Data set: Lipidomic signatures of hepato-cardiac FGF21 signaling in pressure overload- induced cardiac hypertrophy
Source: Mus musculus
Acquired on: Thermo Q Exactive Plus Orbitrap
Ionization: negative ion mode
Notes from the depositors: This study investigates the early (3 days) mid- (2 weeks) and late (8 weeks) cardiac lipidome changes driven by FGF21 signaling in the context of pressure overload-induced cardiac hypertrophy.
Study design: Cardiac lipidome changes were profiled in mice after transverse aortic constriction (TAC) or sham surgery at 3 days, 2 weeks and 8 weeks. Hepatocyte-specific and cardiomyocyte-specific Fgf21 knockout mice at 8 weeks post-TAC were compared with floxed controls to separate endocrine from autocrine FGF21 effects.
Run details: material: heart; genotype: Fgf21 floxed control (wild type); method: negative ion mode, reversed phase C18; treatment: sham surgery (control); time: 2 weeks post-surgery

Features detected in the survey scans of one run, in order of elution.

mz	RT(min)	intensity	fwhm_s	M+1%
816.5196	5.20	9.2e4	7	52
786.5092	5.21	2.0e5	8	63
962.5231	5.21	8.6e4	14	-
217.0087	5.21	6.5e4	63	-
214.9930	5.22	1.1e5	79	-
731.4881	5.22	9.1e4	8	-
788.5243	5.23	9.9e4	30	-
794.5349	5.24	6.9e4	10	-
748.5143	5.26	1.2e5	11	49
916.5724	5.26	8.2e4	6	-
399.0269	5.26	6.7e4	97	-
960.4428	5.26	6.4e4	4	-
323.0138	5.27	1.4e5	61	-
315.0078	5.27	7.9e4	43	-
513.0190	5.27	6.8e4	19	-
832.5144	5.28	2.7e5	26	-
212.9972	5.28	1.2e5	7	-
862.5615	5.28	1.2e5	6	42
269.0055	5.28	6.9e4	41	-
465.0180	5.29	1.0e5	86	-
230.9882	5.29	8.2e4	21	-
327.0078	5.31	6.9e4	40	-
619.0416	5.31	6.8e4	19	-
215.0130	5.31	6.3e4	56	-
192.9884	5.32	1.1e5	103	-
289.0118	5.32	8.9e4	68	-
245.0038	5.32	7.3e4	4	-
812.5455	5.32	7.2e4	7	-
517.0309	5.32	6.5e4	70	-
796.5135	5.32	6.4e4	6	-
705.0573	5.32	6.4e4	10	-
1022.4920	5.33	3.1e5	17	-
842.5348	5.33	1.5e5	6	-
187.9771	5.33	1.1e5	13	-
479.0337	5.33	1.0e5	40	-
321.0182	5.33	9.6e4	56	-
201.9399	5.33	9.6e4	15	-
451.0390	5.33	9.4e4	16	-
395.0153	5.33	7.7e4	62	-
220.9837	5.33	7.5e4	110	-
164.9957	5.33	6.9e4	60	-
829.5232	5.34	1.9e5	7	-
337.0298	5.34	1.4e5	27	-
891.5504	5.34	1.1e5	14	-
892.5541	5.34	1.0e5	8	-
162.9976	5.34	9.8e4	42	-
212.9967	5.34	9.1e4	4	-
449.0237	5.34	7.9e4	49	-
713.0446	5.34	7.2e4	9	-
493.0497	5.34	6.9e4	43	-
477.0183	5.34	6.7e4	69	-
385.0312	5.34	6.4e4	41	-
850.5600	5.35	1.5e5	7	-
763.5125	5.35	1.5e5	5	-
1025.4939	5.35	1.5e5	16	-
305.0032	5.35	8.0e4	12	-
377.0247	5.35	7.7e4	16	-
190.8873	5.35	7.6e4	22	-
647.0523	5.35	7.4e4	28	-
675.0471	5.35	7.2e4	41	-
507.0282	5.35	7.1e4	15	-
283.0211	5.35	6.6e4	12	-
629.0612	5.35	6.5e4	9	-
236.9985	5.35	6.4e4	18	-
988.5382	5.36	3.6e5	13	68
864.5324	5.36	2.5e5	11	59
942.5487	5.36	1.8e5	15	-
173.9249	5.36	1.8e5	7	-
369.0359	5.36	1.4e5	16	-
158.8914	5.36	1.2e5	3	-
843.5377	5.36	8.7e4	7	-
180.9723	5.36	8.1e4	10	-
575.0524	5.36	7.8e4	22	-
631.0409	5.36	7.3e4	12	-
743.0343	5.36	6.7e4	6	-
533.0059	5.36	6.6e4	31	-
771.0657	5.36	6.4e4	7	-
928.5111	5.37	1.5e5	5	46
204.9395	5.37	1.3e5	20	-
437.0233	5.37	1.1e5	61	-
429.0370	5.37	1.1e5	12	-
353.0246	5.37	9.2e4	33	-
284.9970	5.37	9.1e4	55	-
467.0334	5.37	9.1e4	3	-
443.0160	5.37	8.8e4	15	-
535.0219	5.37	8.4e4	46	-
607.0588	5.37	7.7e4	9	-
575.0159	5.37	6.7e4	48	-
162.8921	5.38	1.9e5	16	-
156.8935	5.38	1.6e5	7	-
159.8925	5.38	1.2e5	14	-
501.0363	5.38	1.1e5	30	-
212.9972	5.38	1.0e5	13	-
164.8942	5.38	9.6e4	11	-
403.0214	5.38	9.4e4	32	-
188.8865	5.38	8.7e4	5	-
198.9408	5.38	8.5e4	20	-
435.0276	5.38	8.4e4	22	-
643.0408	5.38	8.4e4	63	-
545.0422	5.38	8.2e4	9	-
867.5342	5.38	7.1e4	6	-
757.0503	5.38	7.1e4	13	-
491.0338	5.38	6.7e4	42	-
447.0081	5.38	6.5e4	4	-
308.9980	5.39	1.2e5	22	-
339.0086	5.39	1.1e5	39	-
236.9954	5.39	8.1e4	92	-
281.0056	5.39	8.0e4	65	-
559.0411	5.39	7.3e4	98	-
603.0475	5.39	7.3e4	36	-
641.0440	5.39	6.7e4	8	-
313.0120	5.39	6.6e4	12	-
1024.4926	5.41	3.4e5	18	-
790.5033	5.41	2.0e5	9	55
990.5436	5.41	1.8e5	10	-
763.5004	5.41	1.7e5	7	-
233.0039	5.41	1.6e5	66	-
160.8913	5.41	1.4e5	11	-
202.9387	5.41	1.4e5	8	-
365.0248	5.41	1.0e5	22	-
519.0267	5.41	9.8e4	16	-
539.0348	5.41	8.7e4	64	-
357.0184	5.41	8.4e4	12	-
216.9923	5.41	8.1e4	64	-
545.0256	5.41	7.9e4	61	-
219.0044	5.41	6.7e4	54	-
657.0566	5.41	6.7e4	43	-
280.9856	5.41	6.6e4	7	-
199.0014	5.41	6.4e4	9	-
860.4187	5.42	1.0e5	9	-
601.0304	5.42	9.9e4	17	-
367.0204	5.42	9.8e4	4	-
661.0313	5.42	9.7e4	9	-
543.0466	5.42	9.5e4	65	-
401.0424	5.42	9.0e4	49	-
591.0278	5.42	8.7e4	6	-
180.9907	5.42	8.7e4	89	-
248.9990	5.42	8.3e4	38	-
959.4374	5.42	8.3e4	3	-
653.0445	5.42	8.1e4	13	-
525.0559	5.42	7.9e4	26	-
161.8928	5.42	7.7e4	49	-
639.0286	5.42	7.1e4	17	-
493.0127	5.42	6.9e4	7	-
461.0245	5.42	6.7e4	6	-
348.9934	5.42	6.6e4	5	-
271.0012	5.42	6.5e4	76	-
547.0583	5.42	6.3e4	77	-
405.0172	5.43	1.3e5	60	-
852.5763	5.43	9.7e4	4	-
583.0400	5.43	9.6e4	17	-
255.0261	5.43	9.0e4	44	-
195.0064	5.43	8.6e4	31	-
297.0168	5.43	7.8e4	13	-
269.0054	5.43	7.5e4	8	-
336.9934	5.43	7.2e4	19	-
545.0059	5.43	7.1e4	12	-
577.0120	5.43	6.9e4	14	-
415.0018	5.43	6.9e4	7	-
260.9993	5.43	6.4e4	50	-
943.5521	5.44	1.2e5	13	-
230.9875	5.44	8.5e4	4	-
347.0141	5.44	8.4e4	58	-
599.0348	5.44	7.2e4	54	-
295.0012	5.44	7.1e4	25	-
689.0626	5.44	6.7e4	15	-
489.0379	5.44	6.3e4	6	-
305.0231	5.45	1.3e5	17	-
814.5167	5.45	1.2e5	13	-
245.0038	5.45	1.1e5	6	-
301.0118	5.45	1.0e5	41	-
455.0143	5.45	9.9e4	63	-
315.0278	5.45	6.5e4	20	-
909.4219	5.46	2.1e5	10	72
209.0035	5.46	1.2e5	19	-
257.0052	5.46	1.0e5	64	-
247.0197	5.46	7.1e4	54	-
431.0329	5.46	6.8e4	16	-
234.9996	5.47	1.0e5	67	-
481.0300	5.47	8.9e4	32	-
421.0121	5.47	8.7e4	24	-
445.0119	5.47	7.9e4	9	-
427.0211	5.47	7.5e4	29	-
185.0020	5.47	6.7e4	20	-
819.5188	5.47	6.5e4	14	-
814.5403	5.47	2.5e5	5	-
351.0091	5.47	1.4e5	62	-
262.9949	5.47	1.1e5	6	-
267.0063	5.47	9.7e4	42	-
551.0333	5.47	9.7e4	45	-
515.0150	5.47	8.9e4	67	-
537.0180	5.47	8.3e4	56	-
307.0024	5.47	7.9e4	89	-
515.0516	5.47	7.1e4	88	-
621.0381	5.47	7.0e4	8	-
271.0210	5.47	7.0e4	24	-
697.0493	5.47	6.6e4	14	-
433.0485	5.48	7.8e4	56	-
190.9928	5.48	6.9e4	107	-
266.9899	5.48	6.5e4	14	-
375.0092	5.48	6.4e4	10	-
278.9900	5.48	6.3e4	8	-
579.0645	5.48	6.3e4	7	-
806.5355	5.49	1.6e5	14	55
340.8599	5.49	1.4e5	14	-
255.0061	5.49	7.6e4	60	-
174.9977	5.49	6.6e4	19	-
345.0184	5.49	6.5e4	9	-
561.0371	5.51	9.1e4	101	-
154.9912	5.51	8.6e4	22	-
230.9880	5.51	8.5e4	12	-
319.0389	5.51	7.3e4	16	-
549.0372	5.51	7.2e4	11	-
615.0457	5.51	6.4e4	27	-
359.0143	5.52	7.0e4	6	-
909.5512	5.53	2.1e5	10	61
719.4877	5.53	1.7e5	14	55
341.0043	5.55	1.3e5	16	-
579.0278	5.55	9.6e4	36	-
723.0484	5.55	6.5e4	14	-
567.0282	5.56	7.3e4	60	-
335.0141	5.56	6.5e4	19	-
342.8557	5.57	3.4e5	11	-
343.8533	5.57	9.8e4	11	-
199.8501	5.57	6.7e4	10	-
215.8453	5.58	1.0e5	10	-
505.0117	5.58	7.6e4	59	-
327.0078	5.58	7.2e4	14	-
499.0408	5.58	6.8e4	17	-
287.9038	5.58	6.6e4	10	-
633.0373	5.58	6.3e4	54	-
341.8578	5.59	2.5e5	13	-
201.8581	5.59	1.9e5	16	-
788.5252	5.59	1.1e5	6	-
198.8635	5.59	8.1e4	15	-
314.8609	5.59	6.3e4	10	-
639.0284	5.59	6.3e4	7	-
765.5771	5.60	2.1e5	8	48
435.0079	5.60	7.7e4	39	-
603.0475	5.60	7.1e4	50	-
818.5137	5.60	6.8e4	7	-
878.5933	5.61	1.1e5	7	57
984.4766	5.61	8.7e4	6	-
332.8272	5.61	8.3e4	8	-
950.5227	5.61	7.1e4	8	-
563.0335	5.61	7.0e4	31	-
531.0271	5.61	6.6e4	61	-
258.9008	5.62	2.5e5	16	-
816.5192	5.62	7.6e4	15	-
358.9958	5.62	6.9e4	22	-
227.0131	5.62	6.5e4	9	-
985.4763	5.63	1.4e5	6	62
401.0059	5.63	1.0e5	61	-
832.5504	5.64	2.1e5	7	-
451.0027	5.64	8.7e4	23	-
657.0566	5.64	7.2e4	39	-
599.0349	5.64	6.6e4	7	-
924.5772	5.65	1.3e5	8	66
215.0130	5.65	6.8e4	9	-
449.0068	5.65	6.5e4	19	-
950.5924	5.67	1.1e5	7	47
803.5549	5.67	8.6e4	24	-
895.5355	5.68	2.3e5	8	54
212.9101	5.68	2.2e5	12	-
937.4430	5.68	2.0e5	14	-
218.9880	5.68	1.4e5	241	-
925.4081	5.68	1.1e5	5	-
833.5528	5.68	9.4e4	7	-
862.5436	5.68	8.7e4	9	-
623.0344	5.68	6.9e4	63	-
926.5933	5.69	1.2e5	7	58
173.0807	5.69	7.1e4	16	-
563.0161	5.69	7.0e4	37	-
274.9958	5.69	7.0e4	19	-
169.0858	5.69	6.7e4	23	-
1083.3682	5.69	6.5e4	4	90
505.0326	5.69	6.4e4	6	-
808.5510	5.70	2.5e5	16	-
483.0089	5.70	9.6e4	61	-
385.0115	5.70	9.1e4	15	-
756.4975	5.70	8.3e4	9	-
169.0070	5.70	6.3e4	23	-
777.4726	5.70	6.3e4	5	-
535.0221	5.70	6.3e4	13	-
529.0307	5.71	1.0e5	103	-
922.4451	5.71	9.0e4	5	-
417.0005	5.71	8.1e4	11	-
511.0215	5.71	7.4e4	8	-
916.4663	5.71	7.2e4	4	-
313.0122	5.71	6.5e4	15	-
231.9312	5.72	1.2e5	29	-
595.0226	5.72	8.5e4	13	-
298.9963	5.72	8.5e4	111	-
353.0050	5.72	7.7e4	54	-
477.0379	5.72	6.5e4	38	-
299.0161	5.72	6.4e4	5	-
593.0435	5.73	1.2e5	16	-
471.0088	5.73	8.2e4	14	-
665.0440	5.73	7.8e4	99	-
527.0347	5.73	7.7e4	27	-
617.0257	5.73	7.6e4	19	-
565.0122	5.73	7.1e4	74	-
525.0191	5.73	6.7e4	20	-
809.5543	5.74	1.3e5	14	-
869.4291	5.74	1.1e5	4	-
932.3997	5.74	9.0e4	5	-
479.0156	5.74	7.2e4	10	-
235.0030	5.74	7.1e4	7	-
621.0379	5.74	6.3e4	16	-
371.0152	5.75	9.7e4	34	-
268.9857	5.75	9.2e4	131	-
601.0510	5.75	8.0e4	7	-
263.0146	5.75	7.2e4	30	-
785.7874	5.75	6.9e4	5	-
764.5236	5.77	1.7e5	10	59
834.5295	5.77	1.4e5	8	38
212.9972	5.77	1.2e5	15	-
381.0197	5.77	9.8e4	14	-
523.0401	5.77	9.1e4	38	-
267.0098	5.77	9.0e4	8	-
252.9904	5.77	8.6e4	12	-
285.0004	5.77	8.6e4	6	-
931.4011	5.77	8.2e4	3	-
260.9990	5.77	8.2e4	6	-
377.0249	5.77	7.4e4	36	-
787.2330	5.77	7.1e4	6	-
179.0114	5.77	6.8e4	49	-
673.0513	5.77	6.7e4	27	-
605.0261	5.77	6.5e4	10	-
693.0381	5.77	6.5e4	24	-
441.0373	5.77	6.5e4	8	-
884.4402	5.78	3.2e5	8	48
854.4954	5.78	2.1e5	12	63
946.4545	5.78	1.2e5	6	75
413.0258	5.78	9.8e4	13	-
317.0067	5.78	8.9e4	13	-
1000.4928	5.78	8.4e4	9	-
363.0294	5.78	7.9e4	5	-
639.0655	5.78	7.4e4	32	-
755.0555	5.78	6.7e4	5	-
521.0441	5.78	6.6e4	12	-
639.0287	5.78	6.4e4	15	-
541.0506	5.78	6.4e4	7	-
885.5410	5.79	1.5e5	9	-
513.0188	5.79	1.2e5	7	-
267.0064	5.79	9.3e4	38	-
463.0225	5.79	9.2e4	75	-
495.0288	5.79	9.1e4	20	-
701.0450	5.79	8.5e4	5	-
461.0068	5.79	7.1e4	15	-
715.0415	5.79	6.8e4	22	-
491.0168	5.79	6.4e4	8	-
790.5032	5.80	2.0e5	20	54
349.0133	5.80	1.0e5	12	-
230.9878	5.80	8.7e4	8	-
244.9852	5.80	8.3e4	20	-
413.0060	5.80	8.0e4	9	-
609.0382	5.80	7.9e4	40	-
224.9977	5.80	7.9e4	28	-
675.0466	5.80	7.8e4	4	-
465.0547	5.80	7.2e4	12	-
243.0079	5.80	6.9e4	8	-
645.0375	5.80	6.6e4	8	-
795.5182	5.81	2.7e5	9	54
744.4979	5.81	1.9e5	9	-
481.0133	5.81	1.1e5	11	-
800.5253	5.81	1.0e5	6	-
197.0021	5.81	9.8e4	4	-
791.5245	5.81	8.9e4	10	-
331.0227	5.81	8.6e4	8	-
597.0380	5.81	7.1e4	28	-
419.0328	5.83	1.1e5	28	-
445.0319	5.83	9.6e4	30	-
208.9835	5.83	9.0e4	23	-
565.0488	5.83	8.8e4	83	-
425.0257	5.83	7.7e4	8	-
266.9899	5.83	6.9e4	18	-
581.0438	5.83	6.6e4	33	-
655.0407	5.83	6.6e4	16	-
999.4910	5.84	1.1e5	12	-
485.0247	5.84	8.0e4	106	-
637.0323	5.84	7.3e4	25	-
925.4084	5.84	7.2e4	6	-
286.9961	5.84	7.1e4	33	-
329.0041	5.84	6.8e4	52	-
535.0216	5.84	6.7e4	6	-
619.0216	5.85	6.8e4	45	-
499.0207	5.85	6.7e4	62	-
499.0408	5.85	6.4e4	16	-
613.0503	5.85	6.3e4	15	-
487.0205	5.86	9.9e4	103	-
212.9970	5.86	8.4e4	3	-
238.9945	5.86	7.8e4	31	-
747.0474	5.86	6.8e4	3	-
525.0191	5.86	6.7e4	35	-
481.0302	5.86	6.7e4	8	-
834.5665	5.88	2.6e5	17	-
222.8838	5.88	8.3e4	14	-
973.4748	5.88	7.1e4	8	-
336.9935	5.88	6.9e4	34	-
